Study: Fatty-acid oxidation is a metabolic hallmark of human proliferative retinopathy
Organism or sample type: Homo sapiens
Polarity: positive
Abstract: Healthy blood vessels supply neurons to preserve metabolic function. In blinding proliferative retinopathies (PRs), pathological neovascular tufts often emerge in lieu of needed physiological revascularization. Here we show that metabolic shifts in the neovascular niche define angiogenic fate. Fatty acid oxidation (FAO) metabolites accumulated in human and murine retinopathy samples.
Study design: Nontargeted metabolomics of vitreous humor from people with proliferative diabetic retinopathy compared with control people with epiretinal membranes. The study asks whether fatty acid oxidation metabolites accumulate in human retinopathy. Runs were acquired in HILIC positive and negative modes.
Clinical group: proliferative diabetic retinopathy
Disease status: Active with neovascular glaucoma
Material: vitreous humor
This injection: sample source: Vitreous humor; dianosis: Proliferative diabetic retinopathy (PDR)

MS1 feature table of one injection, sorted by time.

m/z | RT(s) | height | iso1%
182.058 | 563 | 1.1e5 | -
177.061 | 563 | 4.3e5 | 9
250.178 | 564 | 1.1e5 | -
171.149 | 565 | 1.6e6 | -
147.113 | 565 | 6.3e5 | -
141.113 | 565 | 1.8e5 | -
130.086 | 565 | 1.2e6 | -
214.094 | 565 | 9.5e4 | -
141.000 | 566 | 9.5e5 | -
217.107 | 566 | 7.4e5 | -
114.091 | 566 | 7.1e5 | -
70.065 | 566 | 4.5e5 | -
155.079 | 566 | 2.1e5 | -
84.081 | 567 | 1.4e6 | -
115.087 | 567 | 9.8e5 | -
178.059 | 567 | 6.4e5 | -
214.084 | 567 | 9.3e4 | -
119.118 | 567 | 9.2e4 | -
171.149 | 568 | 1.7e6 | -
253.047 | 568 | 1.9e5 | 6
158.117 | 568 | 1.2e6 | 8
231.065 | 568 | 4.5e5 | 9
101.107 | 568 | 2.0e5 | -
207.051 | 568 | 1.7e5 | -
527.252 | 568 | 1.7e5 | -
359.164 | 569 | 4.0e5 | 16
331.165 | 569 | 3.7e5 | 15
521.235 | 569 | 2.9e5 | -
353.147 | 569 | 2.6e5 | 16
347.137 | 569 | 1.7e5 | -
477.271 | 569 | 1.5e5 | -
499.253 | 569 | 1.5e5 | 24
147.316 | 569 | 1.2e5 | -
132.077 | 569 | 2.1e5 | -
230.096 | 569 | 1.2e5 | -
369.120 | 569 | 1.1e5 | -
437.191 | 569 | 9.9e4 | 47
83.060 | 570 | 5.6e5 | -
111.075 | 570 | 1.2e5 | -
226.086 | 570 | 1.7e5 | -
204.134 | 570 | 1.4e5 | -
226.116 | 571 | 1.7e5 | -
157.074 | 571 | 1.6e5 | -
89.107 | 571 | 1.5e5 | -
72.081 | 571 | 1.1e6 | 3
194.033 | 571 | 1.7e5 | -
340.129 | 572 | 9.6e4 | -
84.960 | 573 | 6.6e5 | -
200.041 | 573 | 5.3e5 | 7
214.118 | 573 | 3.4e5 | 10
236.101 | 573 | 1.6e5 | -
214.084 | 574 | 9.9e4 | -
166.086 | 576 | 1.6e5 | 10
110.071 | 576 | 1.4e6 | -
191.139 | 577 | 2.7e5 | -
240.029 | 577 | 1.5e5 | -
262.011 | 578 | 1.1e5 | -
217.107 | 580 | 7.2e5 | -
149.023 | 580 | 6.3e5 | -
214.084 | 581 | 9.1e4 | -
229.155 | 582 | 1.4e6 | 10
220.934 | 583 | 1.6e5 | -
141.000 | 584 | 8.4e5 | -
126.103 | 586 | 6.1e5 | -
130.086 | 587 | 1.7e6 | -
204.147 | 588 | 9.5e4 | -
162.132 | 588 | 8.9e5 | 3
126.103 | 588 | 7.8e5 | 7
183.110 | 588 | 3.3e5 | -
205.092 | 588 | 3.1e5 | 10
84.081 | 588 | 1.9e5 | -
131.090 | 588 | 1.1e5 | -
116.107 | 588 | 9.3e4 | -
109.076 | 589 | 1.0e5 | -
144.982 | 592 | 8.9e5 | -
178.086 | 593 | 1.5e5 | 15
265.112 | 597 | 3.9e5 | 13
122.071 | 597 | 1.7e5 | -
144.982 | 598 | 8.2e5 | -
214.084 | 598 | 1.1e5 | -
288.922 | 598 | 2.2e5 | -
188.176 | 600 | 1.0e6 | 9
171.149 | 601 | 1.6e6 | -
175.119 | 602 | 7.0e5 | -
118.065 | 602 | 6.3e5 | -
214.085 | 603 | 9.8e4 | -
174.112 | 603 | 1.1e5 | -
244.111 | 606 | 1.5e5 | 18
149.023 | 607 | 6.3e5 | -
149.023 | 610 | 6.4e5 | -
214.084 | 610 | 1.1e5 | -
241.155 | 611 | 1.4e5 | -
144.982 | 616 | 8.4e5 | -
162.112 | 616 | 1.1e6 | -
149.023 | 618 | 6.3e5 | -
217.107 | 619 | 7.2e5 | -
118.065 | 619 | 6.3e5 | -
226.951 | 619 | 1.1e5 | -
214.084 | 621 | 1.1e5 | -
118.065 | 623 | 6.4e5 | -
114.091 | 624 | 7.7e5 | -
149.023 | 624 | 7.0e5 | -
214.084 | 624 | 1.2e5 | -
154.134 | 626 | 6.5e5 | 7
236.079 | 627 | 5.9e5 | 11
104.107 | 628 | 1.7e6 | -
229.155 | 628 | 5.8e5 | 12
296.066 | 631 | 3.3e5 | 9
105.110 | 631 | 1.5e5 | -
113.107 | 631 | 3.1e5 | 6
149.023 | 632 | 6.0e5 | -
214.084 | 634 | 9.3e4 | -
102.055 | 635 | 2.3e5 | -
214.085 | 635 | 9.7e4 | -
164.074 | 636 | 3.0e5 | 6
125.986 | 637 | 1.8e6 | -
149.023 | 637 | 6.6e5 | -
84.960 | 637 | 4.5e5 | -
149.023 | 639 | 6.1e5 | -
214.095 | 639 | 1.0e5 | -
217.107 | 639 | 7.1e5 | -
125.986 | 641 | 1.7e6 | -
118.065 | 644 | 6.3e5 | -
214.084 | 645 | 1.0e5 | -
214.094 | 645 | 9.7e4 | -
212.207 | 647 | 1.6e5 | 29
125.986 | 650 | 1.6e6 | -
217.107 | 651 | 6.6e5 | -
125.986 | 654 | 1.6e6 | -
149.664 | 654 | 9.6e4 | -
214.084 | 655 | 1.0e5 | -
171.149 | 655 | 1.6e6 | -
125.986 | 656 | 1.6e6 | -
214.085 | 656 | 9.2e4 | -
246.181 | 657 | 1.5e5 | 11
217.107 | 661 | 7.5e5 | -
125.986 | 661 | 1.6e6 | -
84.960 | 662 | 4.3e5 | -
205.155 | 663 | 5.5e5 | 9
217.107 | 664 | 6.6e5 | -
214.085 | 666 | 9.2e4 | -
217.107 | 670 | 6.1e5 | -
125.986 | 672 | 1.5e6 | -
217.107 | 672 | 6.5e5 | -
149.023 | 672 | 6.4e5 | -
214.084 | 676 | 9.0e4 | -
125.986 | 676 | 1.6e6 | -
217.107 | 677 | 6.7e5 | -
129.102 | 679 | 3.0e5 | 7
214.085 | 683 | 9.0e4 | -
118.065 | 684 | 6.5e5 | -
130.086 | 684 | 1.8e5 | -
217.107 | 685 | 7.7e5 | -
214.084 | 686 | 1.1e5 | -
114.091 | 693 | 7.3e5 | -
217.107 | 693 | 6.7e5 | -
215.093 | 695 | 1.8e6 | -
125.986 | 695 | 1.5e6 | -
214.084 | 695 | 1.1e5 | -
125.986 | 700 | 1.5e6 | -
214.084 | 701 | 1.3e5 | -
125.986 | 702 | 1.4e6 | -
217.107 | 703 | 7.4e5 | -
141.000 | 704 | 9.4e5 | -
125.986 | 706 | 1.5e6 | -
141.959 | 706 | 1.0e6 | -
216.085 | 706 | 7.2e5 | -
84.960 | 711 | 4.0e5 | -
184.073 | 713 | 2.1e5 | 6
217.107 | 717 | 7.1e5 | -
198.209 | 720 | 2.9e5 | 26
217.107 | 721 | 6.8e5 | -
125.986 | 725 | 1.5e6 | -
141.959 | 728 | 1.2e6 | -
217.107 | 730 | 7.2e5 | -
125.986 | 732 | 1.4e6 | -
214.084 | 733 | 1.1e5 | -
217.107 | 733 | 7.1e5 | -
141.000 | 734 | 9.9e5 | -
125.986 | 735 | 1.4e6 | -
217.107 | 735 | 7.5e5 | -
149.023 | 735 | 6.8e5 | -
141.959 | 737 | 1.3e6 | -
214.085 | 737 | 1.7e5 | -
214.084 | 738 | 1.3e5 | -
214.094 | 738 | 1.1e5 | -
141.959 | 738 | 1.3e6 | -
214.084 | 746 | 1.1e5 | -
125.986 | 747 | 1.3e6 | -
141.959 | 748 | 1.4e6 | -
217.107 | 749 | 6.6e5 | -
141.959 | 752 | 1.4e6 | -
125.986 | 753 | 1.3e6 | -
217.107 | 754 | 6.8e5 | -
214.085 | 755 | 1.2e5 | -
173.081 | 755 | 1.1e5 | -
141.000 | 756 | 9.6e5 | -
171.149 | 756 | 1.5e6 | -
100.076 | 756 | 4.1e5 | -
214.084 | 759 | 9.7e4 | -
